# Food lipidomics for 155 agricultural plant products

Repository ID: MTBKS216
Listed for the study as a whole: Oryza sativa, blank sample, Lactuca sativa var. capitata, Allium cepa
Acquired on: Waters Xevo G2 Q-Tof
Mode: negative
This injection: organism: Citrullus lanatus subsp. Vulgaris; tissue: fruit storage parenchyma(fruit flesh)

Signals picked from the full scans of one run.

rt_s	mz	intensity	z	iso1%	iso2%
99	144.8808	3.1e2	-	-	-
99	337.2070	2.0e2	-	-	-
100	666.0632	1.8e2	-	-	-
100	143.8645	4.8e2	-	-	-
100	102.9525	2.0e2	-	-	-
100	137.0104	2.9e2	-	-	-
100	134.8638	1.8e2	-	-	-
100	134.0356	3.6e2	-	-	-
100	485.2731	2.2e2	-	-	-
100	245.8997	1.6e2	-	-	-
101	142.8835	2.2e2	-	-	-
101	136.0444	2.1e2	-	-	-
101	297.8708	3.3e2	-	-	-
101	168.8876	4.9e2	-	-	-
101	125.8713	1.6e2	-	-	-
102	255.8252	4.6e2	-	-	-
103	245.8938	1.8e2	-	-	-
103	137.0110	1.7e2	-	-	-
103	206.9735	1.5e2	-	-	-
103	141.8669	4.0e2	-	-	-
103	100.9351	2.1e2	-	-	-
103	299.8615	1.6e2	-	-	-
103	123.0551	1.5e2	-	-	-
103	157.0494	1.5e2	-	-	-
103	142.8805	3.8e2	-	-	-
103	106.0395	2.1e2	-	-	-
103	475.2410	2.0e2	-	-	-
104	320.7190	3.1e2	-	-	-
104	125.8755	1.7e2	-	-	-
104	210.9486	3.2e2	-	-	-
104	143.8611	2.0e2	-	-	-
104	475.2486	2.9e2	-	-	-
104	119.0262	2.2e2	-	-	-
104	137.0045	1.9e2	-	-	-
105	257.8190	5.2e2	-	-	-
105	189.8554	5.4e2	-	-	-
105	502.2711	4.9e2	1	26	-
105	277.2190	4.9e2	-	-	-
105	162.8392	4.8e2	-	-	-
106	439.2680	4.1e2	-	-	-
106	324.7109	3.9e2	-	-	-
106	255.8237	2.7e2	-	-	-
106	134.8667	2.0e2	-	-	-
106	141.8706	3.2e2	-	-	-
106	144.8828	5.5e2	-	-	-
106	476.2785	3.9e2	-	-	-
106	125.8674	1.9e2	-	-	-
106	224.8282	1.5e2	-	-	-
107	297.8704	2.0e2	-	-	-
107	255.8200	3.5e2	-	-	-
107	199.8060	5.4e2	-	-	-
107	243.8991	4.8e2	-	-	-
107	299.2013	2.8e2	-	-	-
107	210.9509	2.3e2	-	-	-
108	143.8657	3.2e2	-	-	-
108	201.8022	1.6e2	-	-	-
108	214.8815	4.2e2	-	-	-
109	551.2923	1.8e2	-	-	-
109	611.3338	2.0e2	-	-	-
110	561.3282	5.4e2	-	-	-
110	189.8583	4.9e2	-	-	-
110	515.3252	2.0e2	-	-	-
111	106.0393	4.0e2	-	-	-
112	137.0086	3.1e2	-	-	-
112	210.9444	2.5e2	-	-	-
112	299.8696	1.6e2	-	-	-
113	144.8809	4.5e2	-	-	-
113	257.8147	4.5e2	-	-	-
113	320.7134	3.3e2	-	-	-
113	137.0362	1.5e2	-	-	-
113	243.8970	5.1e2	-	-	-
113	318.7167	1.7e2	-	-	-
113	134.0354	1.6e2	-	-	-
113	324.7156	1.5e2	-	-	-
114	178.9750	2.0e2	-	-	-
114	257.8220	4.7e2	-	-	-
114	168.8867	3.9e2	-	-	-
114	107.0231	2.7e2	-	-	-
114	297.8709	3.0e2	-	-	-
114	130.0387	1.6e2	-	-	-
115	148.0519	2.2e2	-	-	-
115	125.8725	3.9e2	-	-	-
115	214.8793	3.8e2	-	-	-
115	299.2023	2.1e2	-	-	-
115	134.8681	1.6e2	-	-	-
116	567.3402	1.5e2	-	-	-
116	261.8900	3.1e2	-	-	-
116	146.9645	3.1e2	-	-	-
117	320.7191	4.3e2	-	-	-
117	141.8662	4.2e2	-	-	-
117	122.8921	2.0e2	-	-	-
117	279.2349	3.1e2	-	-	-
117	695.4575	1.8e2	-	-	-
117	540.3316	3.0e2	-	-	-
117	224.8254	2.3e2	-	-	-
117	143.8613	2.1e2	-	-	-
117	121.0411	2.0e2	-	-	-
118	303.9404	2.0e2	-	-	-
118	134.8630	2.7e2	-	-	-
118	297.8700	3.3e2	-	-	-
